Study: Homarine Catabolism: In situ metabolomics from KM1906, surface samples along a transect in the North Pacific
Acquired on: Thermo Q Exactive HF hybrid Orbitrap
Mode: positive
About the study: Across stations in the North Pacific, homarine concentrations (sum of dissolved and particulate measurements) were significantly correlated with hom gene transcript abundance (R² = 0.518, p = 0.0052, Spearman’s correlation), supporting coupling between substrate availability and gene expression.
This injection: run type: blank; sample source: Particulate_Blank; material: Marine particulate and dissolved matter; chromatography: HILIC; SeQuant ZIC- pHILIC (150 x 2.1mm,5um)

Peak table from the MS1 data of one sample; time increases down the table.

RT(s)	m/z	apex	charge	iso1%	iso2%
1188	141.014	2.5e4	-	-	-
1189	415.982	5.0e4	-	-	-
1189	353.936	4.7e4	-	-	-
1189	198.185	3.9e4	-	-	-
1189	498.916	3.6e4	-	-	-
1190	118.123	4.3e4	-	-	-
1190	115.956	2.9e4	-	-	-
1191	453.928	2.9e4	-	-	-
1191	368.958	2.6e4	-	-	-
1191	136.997	2.6e4	-	-	-
1191	354.978	2.4e4	-	-	-
1191	397.972	5.1e4	-	-	-
1191	289.984	3.3e4	-	-	-
1191	234.185	2.7e4	-	-	-
1192	159.975	4.0e4	-	-	-
1192	341.104	3.2e4	-	-	-
1192	327.001	3.2e4	-	-	-
1192	502.915	3.0e4	-	-	-
1192	98.989	2.7e4	-	-	-
1192	108.045	2.6e4	-	-	-
1193	98.978	4.3e4	-	-	-
1193	142.996	4.2e4	-	-	-
1193	104.050	3.4e4	-	-	-
1193	290.269	3.2e4	-	-	-
1194	262.050	4.3e4	-	-	-
1194	398.968	3.2e4	-	-	-
1195	77.039	6.8e4	-	-	-
1195	523.895	3.6e4	-	-	-
1195	261.006	3.5e4	-	-	-
1195	175.990	3.5e4	-	-	-
1195	239.964	3.3e4	-	-	-
1195	368.098	3.2e4	-	-	-
1195	271.274	3.1e4	-	-	-
1195	122.687	3.1e4	-	-	-
1195	155.107	2.8e4	-	-	-
1195	647.883	2.4e4	-	-	-
1196	213.077	4.4e4	-	-	-
1196	142.123	4.1e4	-	-	-
1196	178.023	3.8e4	-	-	-
1196	267.976	3.6e4	-	-	-
1196	113.071	3.0e4	-	-	-
1196	173.081	2.6e4	-	-	-
1197	232.984	7.0e4	-	-	-
1197	183.078	3.8e4	-	-	-
1197	343.154	3.8e4	-	-	-
1197	353.982	2.7e4	-	-	-
1197	98.990	2.4e4	-	-	-
1198	215.164	2.4e4	-	-	-
1198	73.077	2.3e4	-	-	-
1199	199.053	3.6e4	-	-	-
1200	74.033	2.8e4	-	-	-
1200	102.029	2.8e4	-	-	-
1200	272.143	2.5e4	-	-	-
1200	234.134	2.3e4	-	-	-
1200	183.035	3.3e4	-	-	-
1200	167.107	2.6e4	-	-	-
1200	242.000	2.5e4	-	-	-
1201	227.248	5.6e4	-	-	-
1201	140.067	3.9e4	-	-	-
1201	141.014	3.1e4	-	-	-
1201	89.108	3.0e4	-	-	-
1201	116.953	2.8e4	-	-	-
1201	172.153	2.6e4	-	-	-
1201	96.053	2.4e4	-	-	-
1202	649.883	3.4e4	-	-	-
1202	236.953	3.3e4	-	-	-
1202	603.894	3.0e4	-	-	-
1202	302.998	2.3e4	-	-	-
1203	278.994	2.5e4	-	-	-
1204	175.990	3.3e4	-	-	-
1204	394.007	3.1e4	-	-	-
1204	91.030	3.1e4	-	-	-
1204	647.884	2.6e4	-	-	-
1204	117.989	2.4e4	-	-	-
1204	97.065	2.3e4	-	-	-
1205	496.918	6.0e4	-	-	-
1205	416.979	4.5e4	-	-	-
1205	186.185	2.4e4	-	-	-
1206	141.114	4.9e4	-	-	-
1206	191.957	4.7e4	-	-	-
1206	188.923	3.9e4	-	-	-
1206	343.296	3.6e4	-	-	-
1206	230.065	3.6e4	-	-	-
1206	289.984	3.5e4	-	-	-
1206	98.990	3.2e4	-	-	-
1206	71.030	2.6e4	-	-	-
1206	536.165	2.3e4	-	-	-
1207	144.031	4.6e4	-	-	-
1207	502.916	3.2e4	-	-	-
1207	260.009	3.1e4	-	-	-
1207	227.024	3.0e4	-	-	-
1207	260.151	2.6e4	-	-	-
1207	327.001	2.5e4	-	-	-
1207	84.064	2.3e4	-	-	-
1207	145.028	2.3e4	-	-	-
1208	77.039	7.1e4	-	-	-
1208	241.155	3.7e4	-	-	-
1208	271.275	3.4e4	-	-	-
1208	213.077	2.9e4	-	-	-
1208	134.964	2.3e4	-	-	-
1209	110.060	2.4e4	-	-	-
1209	100.087	2.4e4	-	-	-
1210	88.051	2.9e4	-	-	-
1210	60.067	2.6e4	-	-	-
1210	267.977	3.5e4	-	-	-
1210	126.066	3.1e4	-	-	-
1210	307.957	3.0e4	-	-	-
1210	123.113	2.5e4	-	-	-
1211	398.968	3.7e4	-	-	-
1211	101.060	2.8e4	-	-	-
1211	239.964	2.6e4	-	-	-
1211	475.935	2.5e4	-	-	-
1211	155.107	2.4e4	-	-	-
1212	173.081	3.1e4	-	-	-
1212	439.995	2.9e4	-	-	-
1213	354.099	3.4e4	-	-	-
1213	290.269	3.3e4	-	-	-
1213	131.118	2.9e4	-	-	-
1213	108.058	2.7e4	-	-	-
1214	99.971	3.2e4	-	-	-
1214	130.086	3.2e4	-	-	-
1214	171.138	2.7e4	-	-	-
1214	603.894	2.6e4	-	-	-
1215	128.019	2.5e4	-	-	-
1215	213.160	2.5e4	-	-	-
1215	116.953	2.4e4	-	-	-
1216	297.049	3.2e4	-	-	-
1216	227.201	2.4e4	-	-	-
1217	99.532	6.3e4	-	-	-
1217	497.919	3.1e4	-	-	-
1217	113.071	2.8e4	-	-	-
1218	243.017	3.2e4	-	-	-
1218	368.959	2.5e4	-	-	-
1220	341.104	3.3e4	-	-	-
1220	105.034	3.0e4	-	-	-
1220	157.134	2.6e4	-	-	-
1220	394.007	2.5e4	-	-	-
1220	195.122	2.7e4	-	-	-
1221	279.159	7.7e4	-	-	-
1221	94.544	5.5e4	-	-	-
1221	251.985	3.1e4	-	-	-
1222	227.240	4.5e4	-	-	-
1222	116.071	4.1e4	-	-	-
1222	339.265	3.8e4	-	-	-
1222	161.096	3.6e4	-	-	-
1222	140.067	2.9e4	-	-	-
1222	502.915	2.7e4	-	-	-
1222	153.033	2.5e4	-	-	-
1223	368.098	4.7e4	-	-	-
1223	470.938	3.1e4	-	-	-
1223	475.935	2.6e4	-	-	-
1223	172.153	2.4e4	-	-	-
1224	230.065	2.6e4	-	-	-
1224	239.964	2.5e4	-	-	-
1224	91.029	2.5e4	-	-	-
1225	83.039	3.6e4	-	-	-
1225	213.077	2.6e4	-	-	-
1226	161.041	2.4e4	-	-	-
1226	316.000	2.4e4	-	-	-
1227	95.546	4.7e4	-	-	-
1228	116.953	2.3e4	-	-	-
1230	89.060	2.7e4	-	-	-
1230	122.097	2.3e4	-	-	-
1230	98.991	2.6e4	-	-	-
1231	153.033	3.0e4	-	-	-
1231	180.073	3.0e4	-	-	-
1232	105.034	3.2e4	-	-	-
1232	353.982	2.5e4	-	-	-
1232	219.990	2.3e4	-	-	-
1233	104.050	4.1e4	-	-	-
1233	329.964	3.4e4	-	-	-
1234	108.058	3.9e4	-	-	-
1234	327.001	2.6e4	-	-	-
1235	177.026	4.0e4	-	-	-
1235	89.071	3.9e4	-	-	-
1235	201.001	3.2e4	-	-	-
1235	187.126	2.8e4	-	-	-
1235	343.154	2.7e4	-	-	-
1235	101.060	2.7e4	-	-	-
1235	227.024	2.6e4	-	-	-
1236	174.993	3.4e4	-	-	-
1236	84.019	2.8e4	-	-	-
1236	183.994	2.6e4	-	-	-
1238	499.952	4.1e4	-	-	-
1238	183.034	3.1e4	-	-	-
1238	503.913	2.9e4	-	-	-
1238	274.274	2.9e4	-	-	-
1238	202.040	2.7e4	-	-	-
1238	239.964	2.5e4	-	-	-
1238	111.541	2.4e4	-	-	-
1239	394.007	3.2e4	-	-	-
1239	123.067	3.2e4	-	-	-
1239	179.054	2.9e4	-	-	-
1239	186.185	2.8e4	-	-	-
1239	220.133	4.2e4	-	-	-
1239	106.038	3.9e4	-	-	-
1239	542.941	3.7e4	-	-	-
1239	141.014	3.1e4	-	-	-
1239	220.919	2.6e4	-	-	-
1239	111.117	2.5e4	-	-	-
